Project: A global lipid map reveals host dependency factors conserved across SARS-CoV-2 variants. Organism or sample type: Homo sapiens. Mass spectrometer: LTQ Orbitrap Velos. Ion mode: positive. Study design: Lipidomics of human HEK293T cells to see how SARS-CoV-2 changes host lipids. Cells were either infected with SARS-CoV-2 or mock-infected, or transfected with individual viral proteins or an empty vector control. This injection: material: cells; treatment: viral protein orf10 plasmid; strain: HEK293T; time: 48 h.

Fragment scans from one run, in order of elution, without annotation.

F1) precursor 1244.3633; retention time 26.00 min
550.5544, 27% | 618.5146, 29% | 707.2927, 31% | 989.5077, 28% | 1001.5576, 31% | 1215.3862, 42% | 1217.5172, 38% | 1226.3048, 100% | 1226.9946, 97% | 1228.0483, 23%

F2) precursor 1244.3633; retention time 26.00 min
622.2833, 15% | 896.5439, 10% | 961.8731, 13% | 1185.1753, 35% | 1201.7274, 9% | 1213.2534, 9% | 1225.1145, 31% | 1226.0996, 100% | 1227.0057, 57% | 1227.8639, 13%

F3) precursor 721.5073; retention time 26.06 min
157.1376, 5% | 165.9725, 6% | 184.0738, 100% | 185.0768, 20% | 397.2780, 10% | 448.1162, 6% | 496.5816, 6% | 555.5259, 6% | 629.0329, 5% | 645.1437, 6%

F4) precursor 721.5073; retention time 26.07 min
184.0250, 100% | 397.3564, 39% | 422.3154, 14% | 437.2141, 16% | 595.3932, 22% | 597.5174, 17% | 661.5807, 21% | 663.5620, 22% | 702.6716, 58% | 703.6635, 57%

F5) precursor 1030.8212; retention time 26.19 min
766.6678, 100% | 948.6662, 90% | 962.3385, 33% | 963.0109, 41% | 970.7411, 61% | 971.8603, 35% | 972.7549, 49% | 988.7956, 33% | 1000.9575, 38% | 1012.8831, 62%

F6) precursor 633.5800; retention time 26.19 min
264.2801, 61% | 265.2502, 40% | 312.3519, 15% | 492.9760, 22% | 575.3170, 30% | 587.4501, 14% | 614.5840, 55% | 615.5955, 100% | 616.5034, 35% | 617.4216, 20%

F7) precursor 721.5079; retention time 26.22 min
184.0737, 100% | 185.0765, 22% | 246.7407, 6% | 366.3528, 6% | 375.8888, 6% | 543.1506, 6% | 551.5475, 6% | 587.9114, 6% | 598.6277, 6% | 700.5117, 6%

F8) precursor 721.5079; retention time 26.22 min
184.0550, 100% | 185.1003, 20% | 364.4003, 16% | 397.2587, 30% | 465.3301, 19% | 595.3244, 38% | 661.0583, 29% | 663.4365, 15% | 702.6172, 34% | 703.6301, 62%

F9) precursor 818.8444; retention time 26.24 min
268.3171, 30% | 551.6625, 100% | 552.2880, 39% | 605.6404, 14% | 800.8599, 3%

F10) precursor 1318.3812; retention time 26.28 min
989.8354, 41% | 1048.8461, 29% | 1106.8831, 43% | 1159.7314, 36% | 1181.3904, 53% | 1250.6786, 37% | 1259.6317, 100% | 1275.2616, 31% | 1276.8352, 85% | 1301.0441, 86%

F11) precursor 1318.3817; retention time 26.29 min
686.4366, 19% | 883.7676, 40% | 899.7236, 65% | 1258.6024, 39% | 1268.1848, 19% | 1298.2002, 39% | 1300.2318, 100% | 1310.8218, 28%

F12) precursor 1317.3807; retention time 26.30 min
557.1426, 17% | 708.6048, 17% | 981.7497, 23% | 1185.5819, 19% | 1196.5304, 27% | 1271.1145, 16% | 1272.9899, 19% | 1299.1212, 100% | 1300.1158, 51% | 1313.3396, 15%

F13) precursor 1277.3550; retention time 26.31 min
281.0349, 43% | 341.1461, 39% | 355.1180, 100% | 356.1436, 46% | 357.2280, 31% | 429.1444, 60% | 431.1840, 38% | 503.0861, 37% | 1243.1271, 31% | 1260.9512, 47%

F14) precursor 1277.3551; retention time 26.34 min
281.0004, 37% | 282.0161, 18% | 355.0359, 72% | 356.0895, 41% | 429.0916, 100% | 430.1701, 18% | 503.1532, 29% | 1224.2815, 26% | 1242.0272, 19% | 1260.0673, 59%

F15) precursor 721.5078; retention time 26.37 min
184.1174, 100% | 364.3732, 20% | 365.4530, 17% | 397.2263, 16% | 595.4067, 23% | 597.4724, 17% | 639.2888, 18% | 660.7278, 16% | 702.8994, 25% | 703.6118, 32%

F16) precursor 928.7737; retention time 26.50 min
478.4865, 5% | 496.4550, 5% | 645.5696, 5% | 672.6358, 8% | 690.6669, 15% | 796.7184, 5% | 868.7422, 6% | 870.7231, 5% | 910.7849, 100% | 911.8008, 26%

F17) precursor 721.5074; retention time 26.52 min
184.0735, 100% | 185.0768, 18% | 265.0792, 7% | 347.8134, 7% | 364.3343, 8% | 411.0047, 7% | 424.9854, 7% | 437.2035, 9% | 616.4313, 9% | 617.3103, 7%

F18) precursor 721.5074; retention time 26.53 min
184.0179, 100% | 364.3677, 51% | 366.3723, 19% | 437.2695, 19% | 623.5602, 25% | 639.2234, 26% | 660.8381, 23% | 661.5938, 34% | 702.7339, 35% | 703.6202, 55%

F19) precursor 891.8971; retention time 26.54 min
268.3004, 7% | 338.3057, 14% | 341.3530, 100% | 605.5986, 73% | 891.9021, 5%

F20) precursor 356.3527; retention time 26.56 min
102.0905, 3% | 188.0994, 2% | 242.9551, 16% | 255.1849, 13% | 267.1368, 7% | 268.0253, 14% | 327.3372, 8% | 356.3558, 100%

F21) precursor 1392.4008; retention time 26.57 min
817.3984, 16% | 882.7173, 56% | 951.7190, 52% | 1140.6726, 16% | 1335.8418, 100% | 1350.2889, 33% | 1358.2594, 25% | 1372.3516, 56% | 1376.1810, 20% | 1378.2762, 23%

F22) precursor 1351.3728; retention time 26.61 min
741.7314, 34% | 769.6967, 40% | 1107.1812, 21% | 1220.6339, 25% | 1292.7833, 21% | 1294.1664, 41% | 1298.6548, 17% | 1309.1975, 19% | 1334.2860, 100% | 1335.0138, 21%

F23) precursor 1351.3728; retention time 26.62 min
716.6469, 32% | 797.7961, 22% | 1039.9124, 23% | 1218.9545, 20% | 1299.9810, 22% | 1302.0262, 65% | 1312.4584, 24% | 1327.1515, 30% | 1332.8757, 100% | 1333.8265, 41%

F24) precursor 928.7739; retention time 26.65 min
504.4442, 11% | 644.6285, 8% | 646.5549, 15% | 664.6109, 18% | 690.6748, 14% | 796.4894, 19% | 868.8339, 19% | 894.6353, 7% | 910.7204, 100% | 911.7633, 31%

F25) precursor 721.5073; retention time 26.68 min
184.0468, 64% | 342.3734, 23% | 356.4328, 35% | 397.3693, 20% | 636.3283, 20% | 661.8033, 100% | 663.4874, 84% | 685.7088, 23% | 702.8939, 84% | 703.7070, 89%

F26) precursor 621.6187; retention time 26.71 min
141.1718, 25% | 155.0838, 30% | 169.1878, 28% | 225.1525, 25% | 281.2278, 54% | 309.2745, 42% | 322.3489, 32% | 338.3510, 59% | 381.4643, 28% | 603.6246, 100%

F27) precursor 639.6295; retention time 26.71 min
118.0626, 22% | 283.2637, 56% | 311.2955, 62% | 312.2978, 36% | 312.3287, 36% | 330.3383, 36% | 338.3408, 42% | 358.3673, 25% | 575.2351, 24% | 639.6362, 100%

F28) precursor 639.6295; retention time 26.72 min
283.2390, 66% | 311.3174, 64% | 312.2739, 31% | 340.3848, 20% | 358.3568, 18% | 558.1793, 15% | 578.9450, 32% | 581.4762, 21% | 621.4803, 100% | 622.5786, 26%

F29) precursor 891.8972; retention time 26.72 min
268.3002, 7% | 338.3058, 15% | 341.3530, 100% | 605.5986, 72% | 891.8966, 4%

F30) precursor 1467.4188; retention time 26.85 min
855.2821, 6% | 863.4365, 7% | 875.5905, 9% | 1156.6893, 4% | 1185.9022, 8% | 1400.0619, 11% | 1413.0739, 7% | 1417.0441, 8% | 1450.4333, 14% | 1467.4204, 100%

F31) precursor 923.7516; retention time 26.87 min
579.7184, 29% | 613.4529, 20% | 639.4149, 39% | 641.6528, 41% | 643.4234, 26% | 737.8428, 19% | 863.5994, 75% | 864.8073, 100% | 865.8824, 64% | 905.4276, 25%

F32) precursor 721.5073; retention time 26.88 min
139.1582, 6% | 184.0736, 100% | 185.0760, 5% | 366.3550, 7% | 410.4474, 7% | 458.3164, 5% | 614.5128, 6% | 677.3453, 6% | 704.3155, 6%

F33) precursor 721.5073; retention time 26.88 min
184.0712, 96% | 185.0724, 34% | 364.4308, 39% | 366.4507, 43% | 397.3137, 66% | 639.3170, 34% | 660.7435, 37% | 661.6365, 30% | 662.8348, 30% | 703.6830, 100%

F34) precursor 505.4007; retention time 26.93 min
253.0416, 40% | 283.1143, 12% | 329.2978, 11% | 423.1440, 10% | 445.3040, 29% | 447.2170, 48% | 469.4702, 14% | 486.7460, 29% | 487.5062, 100% | 496.7005, 10%

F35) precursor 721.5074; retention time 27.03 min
182.9861, 6% | 184.0735, 100% | 185.0769, 13% | 215.8595, 6% | 230.8829, 7% | 364.3390, 11% | 582.7920, 7% | 614.1693, 7% | 619.5458, 7% | 652.8362, 7%

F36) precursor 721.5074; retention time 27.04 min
184.0554, 100% | 364.4023, 49% | 365.4505, 43% | 397.3851, 74% | 639.0775, 44% | 661.1667, 71% | 662.9231, 40% | 663.6874, 58% | 702.8114, 50% | 703.8534, 42%

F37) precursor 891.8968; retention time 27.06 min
268.3004, 6% | 338.3060, 14% | 341.3531, 100% | 605.5989, 70% | 891.8998, 4%

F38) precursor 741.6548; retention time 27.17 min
467.4563, 21% | 468.5088, 22% | 524.6895, 27% | 681.4691, 23% | 682.5306, 43% | 683.5516, 24% | 698.4098, 22% | 699.6753, 42% | 723.1898, 44% | 723.8521, 100%

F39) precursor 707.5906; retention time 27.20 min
453.4426, 53% | 454.4401, 100%

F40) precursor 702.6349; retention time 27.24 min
292.2863, 7% | 339.3161, 34% | 364.3188, 100% | 431.2370, 6% | 642.4559, 20% | 644.0806, 9% | 644.9848, 16% | 674.6422, 7% | 684.6649, 97% | 685.5995, 72%

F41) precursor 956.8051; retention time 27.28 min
657.5614, 16% | 658.5516, 21% | 692.7567, 4% | 718.6577, 15% | 746.6887, 6% | 896.7532, 5% | 910.7623, 5% | 938.3641, 7% | 939.0951, 15% | 956.8129, 100%

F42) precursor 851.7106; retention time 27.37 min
569.4722, 70% | 570.5062, 10% | 571.4917, 37% | 575.5052, 12% | 595.4756, 30% | 597.4852, 100% | 598.4756, 14% | 623.4668, 24% | 625.4968, 8% | 851.7193, 84%

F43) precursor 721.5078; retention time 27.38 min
99.1253, 4% | 127.9327, 4% | 135.9161, 3% | 184.0736, 100% | 185.0766, 11% | 397.2724, 4% | 454.3044, 4% | 589.6442, 4% | 653.6910, 4% | 677.8365, 4%

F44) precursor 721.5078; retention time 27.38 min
184.0544, 100% | 364.3362, 21% | 382.3448, 18% | 397.2731, 49% | 454.4115, 22% | 597.4827, 20% | 660.8892, 18% | 675.4313, 21% | 702.4849, 28% | 703.6550, 57%

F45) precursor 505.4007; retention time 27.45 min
253.0395, 59% | 281.0804, 13% | 401.4372, 13% | 433.4835, 14% | 445.0661, 46% | 447.1239, 79% | 463.4136, 14% | 486.6764, 23% | 487.4922, 100% | 488.4662, 44%

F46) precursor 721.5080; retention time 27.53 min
184.0801, 65% | 365.4306, 32% | 382.4328, 100% | 397.4254, 30% | 660.7474, 33% | 661.7382, 34% | 662.9659, 20% | 663.6339, 36% | 702.8316, 44% | 703.7539, 34%

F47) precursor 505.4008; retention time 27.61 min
252.9898, 48% | 253.8793, 22% | 283.2113, 20% | 445.2166, 41% | 446.3556, 20% | 447.4201, 38% | 486.7165, 25% | 487.5482, 100% | 488.5890, 40% | 496.9734, 20%

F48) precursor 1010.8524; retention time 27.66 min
504.4343, 20% | 728.6708, 32% | 746.6489, 100% | 827.8491, 10% | 950.0429, 13% | 950.8761, 31% | 951.8333, 17% | 952.9127, 18% | 992.1456, 18% | 992.9467, 38%

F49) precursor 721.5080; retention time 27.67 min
184.0520, 97% | 363.4169, 23% | 397.3967, 82% | 441.4706, 27% | 581.4227, 24% | 660.6814, 22% | 661.4965, 50% | 663.5713, 47% | 702.9620, 65% | 703.7489, 100%

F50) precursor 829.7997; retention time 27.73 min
523.8524, 100% | 570.5324, 96% | 571.2781, 47% | 812.7856, 9%

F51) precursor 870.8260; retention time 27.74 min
602.5508, 31% | 605.7917, 37% | 669.4985, 29% | 743.7393, 29% | 810.7971, 76% | 812.7176, 44% | 824.6278, 68% | 837.7485, 29% | 852.9513, 74% | 853.6918, 100%

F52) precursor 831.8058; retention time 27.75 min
225.2218, 7% | 226.2256, 4% | 272.2979, 5% | 273.3004, 4% | 523.4729, 11% | 524.4765, 34% | 525.4791, 31% | 570.5481, 21% | 571.5516, 83% | 572.5549, 100%

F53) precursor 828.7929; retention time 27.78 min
523.5207, 17% | 545.5270, 7% | 568.9219, 6% | 569.8394, 100% | 571.5024, 15% | 572.4993, 6% | 573.5090, 4% | 599.5186, 10% | 600.5374, 4%

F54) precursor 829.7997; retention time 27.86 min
523.5228, 14% | 524.5324, 22% | 569.8254, 4% | 570.6353, 48% | 571.5797, 100% | 572.4708, 4% | 813.8632, 5%

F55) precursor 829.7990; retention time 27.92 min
523.4872, 13% | 569.7617, 3% | 570.7909, 100% | 571.5194, 5% | 572.5076, 12% | 573.5003, 5% | 574.5135, 5%

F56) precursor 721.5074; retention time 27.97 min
150.0978, 7% | 184.0738, 73% | 185.0770, 17% | 272.8990, 7% | 309.2805, 7% | 322.8141, 7% | 339.2328, 7% | 351.2296, 90% | 352.2330, 100% | 353.2373, 35%

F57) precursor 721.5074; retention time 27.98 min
184.0162, 6% | 351.2339, 100% | 352.2295, 92% | 353.3664, 10% | 702.8508, 7% | 703.7957, 5%

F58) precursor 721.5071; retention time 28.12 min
184.1344, 96% | 351.2686, 100% | 352.3037, 48% | 397.4058, 56% | 521.6215, 32% | 539.6591, 64% | 661.3799, 66% | 663.6041, 57% | 702.7234, 56% | 703.8423, 85%

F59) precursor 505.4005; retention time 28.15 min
253.0352, 16% | 421.1918, 14% | 423.1853, 28% | 445.5416, 28% | 447.3365, 52% | 463.5341, 13% | 486.7443, 24% | 487.5294, 100% | 488.4454, 26% | 489.4975, 13%

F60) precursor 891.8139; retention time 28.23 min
268.3029, 4% | 341.3388, 77% | 591.7933, 3% | 604.7590, 5% | 605.6594, 100%

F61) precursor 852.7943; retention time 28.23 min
550.5708, 8% | 551.6055, 27% | 552.5654, 54% | 553.5709, 26% | 577.5723, 36% | 578.5888, 100% | 579.5862, 59% | 606.6270, 6% | 834.8726, 9% | 835.7950, 9%

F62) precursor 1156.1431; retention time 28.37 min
268.3005, 9% | 338.3062, 21% | 339.3093, 3% | 605.5994, 100% | 606.6026, 35%

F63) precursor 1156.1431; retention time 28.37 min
268.2935, 5% | 338.3285, 14% | 605.6124, 100% | 606.3000, 71% | 1138.1008, 10%

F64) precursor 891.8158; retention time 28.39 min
341.4146, 22% | 577.6349, 15% | 578.6195, 31% | 591.6545, 47% | 592.6138, 100% | 603.6523, 19% | 604.6464, 41% | 605.6876, 41% | 618.6448, 29% | 874.9178, 21%

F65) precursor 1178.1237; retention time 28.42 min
840.9882, 72% | 1160.2972, 83% | 1161.2864, 100%

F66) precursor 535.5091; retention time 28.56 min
135.0998, 41% | 141.1326, 52% | 155.1977, 62% | 263.3158, 84% | 295.3395, 100% | 307.3035, 80% | 461.4370, 45% | 477.3314, 94% | 516.9280, 39% | 517.5547, 56%

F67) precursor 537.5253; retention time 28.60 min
141.1295, 16% | 155.1644, 10% | 225.2254, 17% | 239.1740, 13% | 263.3049, 22% | 281.2978, 100% | 282.2991, 15% | 477.4499, 13% | 504.0709, 13% | 519.8429, 42%

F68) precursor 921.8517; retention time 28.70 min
341.1918, 58% | 635.8053, 100% | 637.4644, 88% | 639.6868, 41% | 651.6268, 84% | 665.5306, 42% | 669.3382, 44% | 836.8323, 34% | 877.3295, 69% | 903.8649, 62%

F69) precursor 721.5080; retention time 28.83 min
184.1305, 94% | 397.3789, 67% | 409.3649, 18% | 639.4139, 22% | 661.5306, 77% | 662.8906, 40% | 663.5028, 34% | 685.1938, 39% | 702.9714, 42% | 704.0594, 100%

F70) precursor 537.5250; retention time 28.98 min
99.1191, 13% | 113.1205, 7% | 141.1475, 23% | 225.2366, 29% | 239.2554, 22% | 281.2395, 100% | 297.3007, 43% | 477.3443, 7% | 504.1857, 6% | 520.0504, 16%

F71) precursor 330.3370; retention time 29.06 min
148.1607, 21% | 242.2105, 23% | 254.1924, 24% | 269.0651, 100% | 270.9337, 49% | 272.2268, 26% | 330.3413, 62%

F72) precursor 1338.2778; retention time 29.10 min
509.2730, 27% | 937.9213, 21% | 992.1599, 28% | 1278.2876, 29% | 1280.0475, 51% | 1291.0715, 65% | 1309.0608, 100% | 1310.1377, 33% | 1320.1892, 96% | 1321.2465, 91%

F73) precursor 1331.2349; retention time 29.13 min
597.6046, 72% | 696.7236, 23% | 1049.0768, 41% | 1105.0475, 27% | 1229.3584, 23% | 1269.3947, 100% | 1281.8440, 26% | 1287.1449, 21% | 1303.3540, 19% | 1313.5774, 63%

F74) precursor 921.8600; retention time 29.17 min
594.5188, 4% | 610.7309, 5% | 620.6650, 4% | 634.7232, 6% | 637.7279, 3% | 639.5922, 5% | 790.1550, 5% | 861.5783, 5% | 903.8199, 5% | 921.8663, 100%

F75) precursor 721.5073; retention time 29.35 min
183.9917, 50% | 397.3226, 46% | 532.4666, 29% | 581.3021, 28% | 617.4964, 28% | 639.2908, 27% | 661.3189, 54% | 663.5115, 63% | 702.7062, 39% | 703.8556, 100%

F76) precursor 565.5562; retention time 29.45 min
127.0594, 46% | 141.1240, 39% | 169.1508, 53% | 197.1850, 32% | 239.1606, 23% | 281.2747, 93% | 291.2852, 66% | 297.2707, 48% | 309.2940, 100% | 547.6644, 24%

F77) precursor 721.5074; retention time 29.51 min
184.0561, 100% | 519.1542, 28% | 591.6376, 27% | 639.3218, 22% | 660.9119, 30% | 661.8570, 47% | 663.4667, 50% | 686.0947, 29% | 702.7305, 32% | 703.8270, 55%

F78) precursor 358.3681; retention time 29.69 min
88.1245, 14% | 175.0871, 3% | 248.3112, 4% | 267.1032, 4% | 270.2397, 5% | 291.0040, 8% | 299.3363, 5% | 300.1143, 5% | 340.4001, 100%

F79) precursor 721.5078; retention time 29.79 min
184.0336, 68% | 366.3161, 31% | 397.3732, 34% | 469.5450, 24% | 581.3541, 43% | 636.6185, 26% | 639.3723, 60% | 661.6888, 24% | 663.3462, 100% | 703.7358, 74%

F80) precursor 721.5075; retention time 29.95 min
184.0697, 92% | 397.1834, 25% | 581.1777, 20% | 621.3835, 22% | 636.4188, 39% | 653.2120, 41% | 661.3409, 57% | 663.4502, 100% | 702.7533, 54% | 703.5158, 59%

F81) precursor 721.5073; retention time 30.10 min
184.0256, 73% | 397.3976, 79% | 597.5452, 36% | 639.4321, 52% | 653.4892, 36% | 661.2540, 83% | 663.4316, 64% | 696.1133, 35% | 702.7606, 45% | 703.6639, 100%

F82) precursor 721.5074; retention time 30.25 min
397.3339, 96% | 597.5936, 32% | 636.4524, 31% | 639.1988, 59% | 651.5417, 28% | 653.0906, 33% | 661.4531, 69% | 663.5671, 100% | 702.6881, 48% | 703.6670, 80%

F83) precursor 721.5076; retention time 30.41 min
184.1311, 100% | 397.3300, 39% | 571.2435, 37% | 580.6249, 41% | 581.4730, 61% | 639.2533, 52% | 661.4020, 58% | 663.4967, 84% | 703.1274, 55% | 703.8575, 58%

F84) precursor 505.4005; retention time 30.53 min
421.2010, 27% | 437.1647, 56% | 445.2692, 77% | 446.7784, 41% | 447.4414, 79% | 463.3793, 28% | 487.4279, 100% | 488.3272, 42% | 496.3190, 33% | 497.1238, 37%

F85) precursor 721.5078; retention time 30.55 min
184.1201, 38% | 397.3376, 45% | 549.5518, 19% | 623.5680, 19% | 639.2158, 100% | 653.4938, 55% | 660.8462, 25% | 661.6456, 39% | 663.6063, 71% | 703.3617, 51%

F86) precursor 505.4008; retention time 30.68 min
253.0418, 27% | 355.1890, 16% | 422.9075, 25% | 433.4646, 19% | 445.0735, 53% | 445.8077, 25% | 447.2793, 75% | 487.3781, 100% | 488.3881, 49% | 496.8469, 22%

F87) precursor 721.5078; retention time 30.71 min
184.1583, 49% | 397.4184, 88% | 581.5353, 40% | 601.5511, 36% | 605.2978, 62% | 639.2726, 40% | 661.4613, 76% | 663.3694, 100% | 702.5133, 50% | 703.7356, 44%

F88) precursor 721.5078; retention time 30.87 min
184.0385, 76% | 397.3757, 66% | 556.8832, 36% | 571.2398, 45% | 636.4473, 59% | 639.1416, 100% | 653.3193, 40% | 660.7476, 55% | 661.6575, 77% | 663.3753, 85%

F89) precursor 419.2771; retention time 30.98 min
149.0532, 20% | 254.9928, 74% | 268.9468, 100% | 275.0183, 17% | 293.1821, 15% | 337.2223, 25% | 350.9625, 11% | 359.2304, 12% | 361.1918, 38% | 401.0013, 40%

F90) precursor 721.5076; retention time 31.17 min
184.0026, 30% | 397.3119, 41% | 636.3296, 29% | 639.1840, 47% | 652.7620, 29% | 661.2732, 100% | 663.5013, 36% | 677.5059, 34% | 702.7397, 27% | 703.7563, 44%

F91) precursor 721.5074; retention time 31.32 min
184.0048, 38% | 437.2034, 24% | 464.3707, 23% | 557.2755, 29% | 639.0800, 57% | 643.4061, 27% | 653.2091, 28% | 661.1130, 100% | 663.3457, 48% | 703.0776, 48%

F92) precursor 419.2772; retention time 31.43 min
148.9940, 37% | 254.9598, 88% | 269.0281, 100% | 274.9914, 17% | 293.2249, 12% | 337.3780, 12% | 350.9674, 11% | 359.1442, 25% | 361.2404, 22% | 401.4142, 34%

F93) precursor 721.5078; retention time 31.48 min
184.0833, 22% | 469.3960, 22% | 557.0841, 21% | 581.5305, 38% | 639.1339, 100% | 653.1661, 33% | 661.3956, 82% | 663.5363, 81% | 703.4573, 40% | 704.5844, 21%

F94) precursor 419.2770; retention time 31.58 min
127.0611, 11% | 148.9882, 9% | 255.0862, 80% | 269.0136, 100% | 337.3094, 17% | 359.3018, 14% | 361.2583, 15% | 400.3378, 10% | 401.3715, 29% | 402.3409, 11%

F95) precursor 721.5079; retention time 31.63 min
184.0980, 37% | 397.3538, 62% | 547.1650, 20% | 639.3544, 79% | 640.2668, 22% | 653.2665, 35% | 661.5365, 43% | 663.5063, 100% | 703.0535, 31% | 703.8643, 44%

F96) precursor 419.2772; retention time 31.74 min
127.1261, 22% | 254.9995, 99% | 269.0042, 100% | 275.1731, 17% | 293.2502, 18% | 337.2793, 28% | 351.0725, 18% | 361.1798, 26% | 400.4487, 28% | 401.4095, 39%

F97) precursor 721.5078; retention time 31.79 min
397.3771, 86% | 554.4693, 52% | 581.1566, 62% | 595.4113, 52% | 639.1392, 74% | 653.1656, 68% | 660.9837, 100% | 661.7883, 73% | 663.4601, 81% | 703.5226, 66%

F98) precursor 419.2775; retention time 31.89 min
149.1413, 25% | 187.0046, 10% | 254.9973, 86% | 269.0356, 100% | 275.1868, 17% | 336.7873, 38% | 351.0973, 14% | 361.0992, 11% | 401.4600, 29% | 402.3656, 9%

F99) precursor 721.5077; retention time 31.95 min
184.1038, 100% | 397.3024, 61% | 437.2130, 36% | 479.2830, 31% | 636.4823, 28% | 639.1674, 78% | 653.2390, 36% | 661.1567, 61% | 663.3559, 89% | 703.7397, 66%

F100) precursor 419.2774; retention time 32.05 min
127.1387, 17% | 255.0060, 84% | 269.0019, 100% | 275.0746, 14% | 293.0465, 11% | 337.3176, 21% | 351.0277, 19% | 359.1068, 17% | 361.1258, 20% | 401.3926, 15%

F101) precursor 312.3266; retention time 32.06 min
99.1204, 7% | 139.0609, 6% | 166.1344, 6% | 196.1837, 12% | 242.0756, 9% | 252.1772, 27% | 254.1482, 14% | 293.3401, 8% | 294.2989, 100% | 295.1966, 34%

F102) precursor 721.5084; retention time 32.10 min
184.0389, 57% | 366.3933, 55% | 397.3002, 39% | 581.1896, 43% | 639.1810, 49% | 640.1439, 36% | 661.4459, 98% | 663.5251, 100% | 702.6728, 39% | 703.6492, 39%

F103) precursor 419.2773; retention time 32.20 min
127.1115, 14% | 254.9453, 73% | 268.9443, 100% | 275.2142, 12% | 337.1672, 25% | 351.0501, 13% | 359.1696, 15% | 361.1714, 21% | 378.1790, 10% | 401.3809, 19%

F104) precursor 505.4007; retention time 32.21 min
254.9688, 27% | 329.3953, 27% | 341.0681, 36% | 423.1302, 48% | 437.0441, 40% | 444.9755, 42% | 445.9405, 29% | 447.2310, 97% | 487.3452, 100% | 488.3641, 48%

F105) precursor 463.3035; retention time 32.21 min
104.9922, 2% | 138.0006, 7% | 156.0113, 2% | 162.0001, 3% | 179.0271, 14% | 180.0112, 1% | 186.9951, 1% | 197.0378, 7% | 405.2465, 5% | 463.3033, 100%

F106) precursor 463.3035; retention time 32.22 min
137.9361, 26% | 161.9935, 16% | 179.0015, 77% | 380.3680, 9% | 381.0280, 24% | 395.1164, 14% | 403.1187, 14% | 405.2468, 100% | 445.4848, 12% | 446.3058, 7%

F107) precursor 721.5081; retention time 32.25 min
184.0610, 30% | 397.2785, 65% | 437.2068, 29% | 606.3584, 32% | 639.1199, 100% | 653.2494, 30% | 661.0994, 56% | 663.4366, 81% | 703.7919, 57% | 704.5792, 48%

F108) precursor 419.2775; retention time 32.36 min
127.1672, 13% | 149.0088, 14% | 254.9419, 45% | 269.0272, 100% | 275.0648, 12% | 303.1210, 10% | 337.2815, 14% | 351.1236, 8% | 361.2121, 11% | 401.3935, 8%

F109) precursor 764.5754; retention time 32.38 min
663.5997, 22% | 682.3423, 30% | 687.9307, 15% | 697.2927, 15% | 704.1476, 25% | 706.9167, 17% | 745.6934, 43% | 746.6448, 49% | 747.5687, 16% | 764.5822, 100%

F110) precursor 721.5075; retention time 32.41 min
397.2793, 34% | 465.2522, 46% | 591.3580, 48% | 639.2545, 86% | 653.1421, 36% | 660.8715, 100% | 661.6111, 34% | 663.4548, 69% | 702.7805, 66% | 703.8788, 65%

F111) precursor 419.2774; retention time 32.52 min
127.1268, 25% | 149.0562, 23% | 254.9462, 100% | 268.9896, 99% | 275.2338, 22% | 336.3115, 17% | 337.2778, 24% | 351.2413, 22% | 359.2595, 16% | 401.4404, 18%

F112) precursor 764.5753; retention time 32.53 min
644.4160, 13% | 663.6703, 21% | 681.9122, 28% | 683.1060, 15% | 697.0231, 18% | 704.5017, 43% | 705.4280, 12% | 706.6530, 20% | 745.5782, 10% | 746.6132, 100%

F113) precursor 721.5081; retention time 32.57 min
184.0493, 29% | 291.2004, 26% | 571.1608, 26% | 636.2157, 33% | 639.2087, 91% | 653.2344, 39% | 661.4540, 100% | 663.1998, 44% | 703.6036, 57% | 704.4236, 39%

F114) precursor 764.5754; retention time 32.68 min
411.0118, 10% | 493.5205, 9% | 614.2552, 18% | 682.2432, 30% | 696.4237, 10% | 703.9543, 26% | 705.1920, 15% | 706.3710, 21% | 745.6875, 16% | 746.7269, 100%

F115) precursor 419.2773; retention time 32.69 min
127.1385, 13% | 149.0520, 22% | 255.0410, 70% | 269.0072, 100% | 275.2222, 15% | 336.4179, 19% | 337.2148, 27% | 351.0615, 14% | 359.2198, 16% | 401.4009, 17%

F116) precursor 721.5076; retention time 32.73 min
184.0851, 48% | 397.2526, 52% | 557.2753, 36% | 597.6723, 42% | 639.2852, 49% | 652.9521, 40% | 661.4582, 68% | 663.6867, 100% | 703.0140, 51% | 704.6175, 32%

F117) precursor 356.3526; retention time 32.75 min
234.1230, 8% | 241.2520, 2% | 297.1074, 3% | 312.0230, 3% | 313.2214, 3% | 314.3083, 33% | 325.2743, 5% | 337.3833, 7% | 356.3474, 100%

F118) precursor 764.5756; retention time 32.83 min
663.4689, 28% | 682.2488, 21% | 683.0443, 18% | 696.2254, 23% | 703.9741, 18% | 705.1979, 14% | 706.1295, 16% | 745.7300, 24% | 746.6346, 100% | 747.3912, 13%
